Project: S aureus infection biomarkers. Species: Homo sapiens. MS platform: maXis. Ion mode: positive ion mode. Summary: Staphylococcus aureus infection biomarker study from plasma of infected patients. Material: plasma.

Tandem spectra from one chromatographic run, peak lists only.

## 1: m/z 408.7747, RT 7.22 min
70-100%: 184.0724. 10-30%: 337.2024; 124.9986; 163.0136; 189.0038; 185.0768; 335.1600; 140.9822; 174.9896; 319.1880; 130.9986; 264.2658; 181.0251; 263.2550. 0-10%: 176.9849; 171.0041; 355.2158; 172.9894; 262.2543; 191.0073; 143.0086; 185.0101.

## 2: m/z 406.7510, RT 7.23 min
70-100%: 184.0722. 30-70%: 262.2502; 124.9990. 10-30%: 190.9955; 185.0728. 0-10%: 264.2668; 163.0134; 159.0125; 355.1906; 256.0067; 255.0687; 157.0212; 337.1773; 130.9957; 335.1569; 349.2296; 188.9902; 170.9938; 260.0084; 174.9895; 334.1491; 132.9883.

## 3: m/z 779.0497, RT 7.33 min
70-100%: 184.0726; 146.9807. 10-30%: 597.4838; 721.4782; 575.4944. 0-10%: 599.4937; 577.5162; 598.4887; 576.5046; 502.3268; 723.4917; 478.3258; 722.4826; 185.0789; 504.3488; 465.2377.

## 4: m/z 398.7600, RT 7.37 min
70-100%: 337.2038. 30-70%: 184.0739; 311.2943; 319.1933; 331.2131; 163.0146. 10-30%: 339.2208; 338.2117; 125.0001; 357.2254; 313.2044; 216.9799; 320.1967. 0-10%: 340.2102; 332.2199; 181.0243; 146.9961; 283.2616; 355.2160; 321.2151; 250.2504; 189.0359.

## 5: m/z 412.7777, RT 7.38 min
70-100%: 337.2035. 30-70%: 319.1906. 10-30%: 163.0142; 338.2073; 184.0739; 355.2174; 339.2233; 320.1954; 124.9973. 0-10%: 162.9478; 321.2235; 359.2486; 341.2108; 360.2202; 165.0056; 323.2206; 216.9788; 182.0260; 357.2259; 363.2332; 151.1453; 337.1551.

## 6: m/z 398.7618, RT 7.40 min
70-100%: 337.2031. 30-70%: 339.2186; 184.0736; 338.2098; 319.1933. 10-30%: 163.0154; 331.2165; 313.1995; 355.2141; 311.2936; 216.9746; 321.2144; 262.2519. 0-10%: 258.0385; 185.0746; 320.1989; 198.9683; 86.0971; 124.9978; 181.0213; 170.9724; 115.9641.

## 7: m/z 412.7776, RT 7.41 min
70-100%: 337.2036. 30-70%: 319.1951; 184.0728. 10-30%: 338.2066; 163.0136; 339.2207; 355.2163; 359.2527. 0-10%: 216.9732; 86.0902; 337.1450; 98.9859; 341.1867; 198.9642; 181.0227; 136.9957; 357.2216; 341.2284; 321.1977; 320.1949; 104.1044; 321.2274.

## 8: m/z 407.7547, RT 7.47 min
70-100%: 184.0709. 30-70%: 125.0002. 10-30%: 163.0142; 262.2537; 189.0045; 255.9993; 264.2700; 86.0940; 183.0299; 190.9994; 161.0099; 201.0246; 335.1614; 170.9944; 333.1456. 0-10%: 177.0208; 192.9958; 176.9811; 174.9928; 185.0202; 334.1653; 140.9816.

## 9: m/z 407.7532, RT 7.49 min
70-100%: 184.0729. 10-30%: 163.0128; 262.2500; 189.0051; 174.9864; 124.9982; 334.1759; 185.0089. 0-10%: 169.0146; 335.1721; 140.9868; 203.0204; 155.0000; 86.0995; 264.2665; 187.0033; 199.0248; 354.1957; 225.0397; 351.1632; 337.1815; 272.9886.

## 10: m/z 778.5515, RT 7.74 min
70-100%: 184.0725. 30-70%: 146.9812. 10-30%: 597.4869; 721.4801; 599.5020. 0-10%: 575.5030; 723.5007; 185.0750; 598.4917; 577.5176.

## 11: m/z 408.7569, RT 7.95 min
70-100%: 184.0730. 30-70%: 124.9995. 10-30%: 163.0113; 189.0066; 337.2035; 262.2580; 181.0262; 190.9968; 201.0159; 203.0216; 185.0108. 0-10%: 263.2553; 265.2647; 174.9901; 159.0128; 86.0966; 170.9951; 122.9772; 166.9907; 166.0680; 339.2176; 171.0314.

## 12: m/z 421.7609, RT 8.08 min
70-100%: 184.0715. 30-70%: 163.0146; 189.0046. 10-30%: 185.0128; 339.2234; 124.9974; 203.0205; 174.9893; 159.0067; 181.0261; 186.9992; 190.9986; 257.9994; 136.9952; 334.1669; 335.1712; 205.0182; 170.9958; 164.0164; 179.0034; 272.9899; 183.0343.

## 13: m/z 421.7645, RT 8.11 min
70-100%: 184.0715. 30-70%: 163.0145; 189.0052; 174.9896; 203.0201; 191.0012. 10-30%: 185.0107; 140.9829; 125.0010; 334.1682; 201.0083; 167.0362; 239.0596; 157.0137; 170.9954; 339.2193; 223.0298; 337.1685; 258.0026; 241.0456; 151.0076; 102.0871.

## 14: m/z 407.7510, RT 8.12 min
70-100%: 184.0718. 10-30%: 124.9984; 264.2687; 189.0062; 163.0157; 262.2574; 86.0968. 0-10%: 185.0109; 157.0133; 140.9845; 185.0710; 217.0347; 203.0249; 333.1477; 167.0400; 239.0564; 195.0651; 337.2055; 197.0444; 183.0309; 336.1770; 335.1598.

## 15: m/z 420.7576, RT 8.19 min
70-100%: 184.0730. 30-70%: 163.0145; 124.9987. 10-30%: 185.0099; 189.0041; 174.9880; 190.9984; 166.9958; 140.9842; 203.0170; 86.0956; 334.1784; 130.9989; 144.9974; 132.9913; 257.9990; 335.1656; 181.0504; 419.2525; 239.0556; 217.0281; 199.0039.

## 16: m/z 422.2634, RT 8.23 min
70-100%: 184.0726. 30-70%: 163.0161; 124.9993; 174.9894. 10-30%: 185.0078; 189.0047; 334.1703; 203.0212; 140.9821; 170.9961; 166.9986; 157.0152; 225.0405; 229.0415; 131.0007; 181.0193; 215.0220; 176.9877; 173.0242; 211.0264; 191.0031; 153.9905.

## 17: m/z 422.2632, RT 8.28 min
70-100%: 184.0733. 30-70%: 163.0134; 189.0022. 10-30%: 124.9978; 174.9906; 203.0160; 169.0130; 185.0080; 183.0301; 155.0046; 86.0924; 190.9991; 130.9986; 187.0054; 181.0274; 153.9906; 167.0007. 0-10%: 225.0244; 132.9957; 140.9878; 201.0123; 334.1717.

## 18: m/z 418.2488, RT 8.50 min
70-100%: 184.0739. 30-70%: 163.0161; 140.9864; 189.0036; 124.9989. 10-30%: 157.0139; 154.9983; 167.0029; 169.0217; 174.9909; 213.0019; 223.0195; 185.0140; 183.0307; 181.0199; 191.0034; 143.0003; 229.0346; 215.0317; 205.0505; 199.0304; 263.0553.

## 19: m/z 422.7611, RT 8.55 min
70-100%: 184.0736. 30-70%: 163.0139; 124.9995. 10-30%: 185.0097; 191.0005; 189.0043; 171.0117; 181.0254; 174.9912; 142.9986; 201.0024; 167.0021; 86.0918; 140.9801; 187.0057; 176.9864. 0-10%: 215.0219; 225.0417; 102.0905; 229.0358; 209.0030; 183.0178.

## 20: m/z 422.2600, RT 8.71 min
70-100%: 184.0740. 30-70%: 189.0033; 163.0147. 10-30%: 181.0265; 124.9987; 170.9941; 174.9913; 185.0148; 190.9952; 203.0202; 185.0765; 217.0150; 140.9866; 145.0157; 205.0100; 219.0624; 155.0041; 199.0299; 213.0053; 190.0046. 0-10%: 187.0070; 215.0048.

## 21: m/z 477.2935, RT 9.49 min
70-100%: 253.0420. 30-70%: 309.1020. 10-30%: 310.1123. 0-10%: 254.0458; 327.1108; 271.0561; 161.1364; 147.1097; 365.1573.

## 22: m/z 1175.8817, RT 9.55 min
70-100%: 184.0740. 10-30%: 185.0793; 782.5554; 808.5839; 780.5466; 758.5668. 0-10%: 832.5755; 721.4832; 773.5069; 781.5566; 809.5941; 722.4807; 786.5997; 760.5819; 759.5820; 146.9803.

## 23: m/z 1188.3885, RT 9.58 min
70-100%: 184.0730. 10-30%: 780.5514; 832.5922. 0-10%: 808.5751; 782.5833; 146.9804; 721.4755; 786.5969; 750.5012; 749.5052; 833.6184; 809.5932; 781.5569; 625.5157; 597.4894.

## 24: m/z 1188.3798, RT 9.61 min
70-100%: 184.0731. 10-30%: 146.9808; 832.5836. 0-10%: 780.5546; 782.5646; 808.5727; 147.0450; 786.5981; 721.4843; 625.5245; 810.5855; 809.5892; 185.0748; 758.5698; 833.5931.

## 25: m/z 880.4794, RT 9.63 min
70-100%: 184.0726; 305.9801. 10-30%: 306.9885; 880.4825. 0-10%: 185.0748; 307.9711; 303.9783; 104.1053; 490.3888; 878.4758; 436.9247.

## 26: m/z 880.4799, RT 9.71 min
70-100%: 305.9787; 184.0719. 10-30%: 306.9836; 305.9365. 0-10%: 185.0753; 267.9822; 283.0116; 307.9800.

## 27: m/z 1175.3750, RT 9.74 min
70-100%: 184.0706. 10-30%: 780.5516; 781.5477; 146.9744; 782.5530. 0-10%: 721.4713; 808.5828; 758.5660; 760.5677; 832.5860; 597.4760; 809.5754; 723.4976; 759.5594; 185.0765.

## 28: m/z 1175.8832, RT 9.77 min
70-100%: 184.0717. 10-30%: 780.5468; 808.5802; 782.5685. 0-10%: 758.5724; 781.5606; 146.9818; 721.4681; 722.4764; 832.5867; 185.0747; 749.5338; 625.5134; 147.0525.

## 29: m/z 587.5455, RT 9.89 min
70-100%: 587.5473. 10-30%: 558.0131.

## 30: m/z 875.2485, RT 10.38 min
70-100%: 355.0691. 30-70%: 299.0604; 239.0939; 356.0703. 10-30%: 167.0545; 357.0674; 429.0826; 225.0439; 281.0491; 285.0044; 359.0293; 221.0848; 344.9674; 503.1141. 0-10%: 149.0434; 430.0859; 415.0339; 303.0205; 503.0770; 300.0638; 373.0819; 416.0336.

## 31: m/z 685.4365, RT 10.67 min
70-100%: 685.4417. 0-10%: 343.1585.

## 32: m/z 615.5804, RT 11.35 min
70-100%: 615.5828. 0-10%: 559.5272.

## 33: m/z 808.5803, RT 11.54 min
70-100%: 184.0721. 10-30%: 146.9822; 808.5830; 625.5198. 0-10%: 625.4695; 749.5075; 603.5358; 146.9618; 751.5195; 750.5131.

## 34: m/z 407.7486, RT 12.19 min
70-100%: 184.0725; 163.0147. 30-70%: 189.0054; 124.9989; 174.9890. 10-30%: 335.1656; 185.0102; 181.0255; 191.0006; 203.0203; 333.1504; 157.0149; 225.0419; 170.9962; 130.9995; 140.9836; 86.0960; 176.9857; 334.1679; 183.0323; 239.0576; 169.0152.

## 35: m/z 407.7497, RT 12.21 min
70-100%: 184.0732; 163.0147. 30-70%: 335.1661; 189.0040; 124.9990; 174.9899. 10-30%: 181.0249; 333.1493; 191.0005; 86.0958; 185.0105; 334.1697; 130.9992; 170.9944; 140.9845; 157.0152; 169.0138; 336.1693; 203.0224; 176.9844; 166.9985; 142.9985.

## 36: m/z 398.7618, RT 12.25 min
70-100%: 337.2040. 10-30%: 319.1940; 163.0146; 339.2188; 338.2082; 331.2130; 124.9992; 184.0718. 0-10%: 355.2144; 313.2061; 115.9600; 216.9775; 133.9708; 86.0964; 181.0237; 332.2174; 321.2045; 320.1912.

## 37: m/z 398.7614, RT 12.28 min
70-100%: 337.2044. 10-30%: 319.1951; 339.2154; 338.2073; 163.0166; 331.2159; 133.9714; 355.2148; 184.0728. 0-10%: 313.2054; 115.9596; 124.9999; 86.0981; 321.2075; 247.9335; 181.0248; 216.9777; 331.9535; 340.2249; 131.9732; 335.1948; 320.1949.

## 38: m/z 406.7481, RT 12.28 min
70-100%: 335.1660; 163.0143. 30-70%: 184.0706; 333.1508. 10-30%: 125.0008; 336.1690; 255.0671; 351.1588; 353.1773; 355.1947; 181.0239; 331.1343; 256.0032; 337.1747; 189.0057; 327.1629; 334.1588; 86.0971; 339.2278; 178.9773; 241.0599. 0-10%: 283.1165.

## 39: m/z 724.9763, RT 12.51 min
70-100%: 701.9628. 30-70%: 703.9618. 10-30%: 683.9585; 582.0192; 681.9540; 702.9613; 711.9449. 0-10%: 685.9395; 602.0209; 704.9657; 713.9570; 724.9747; 663.9564; 637.9511; 622.0391.
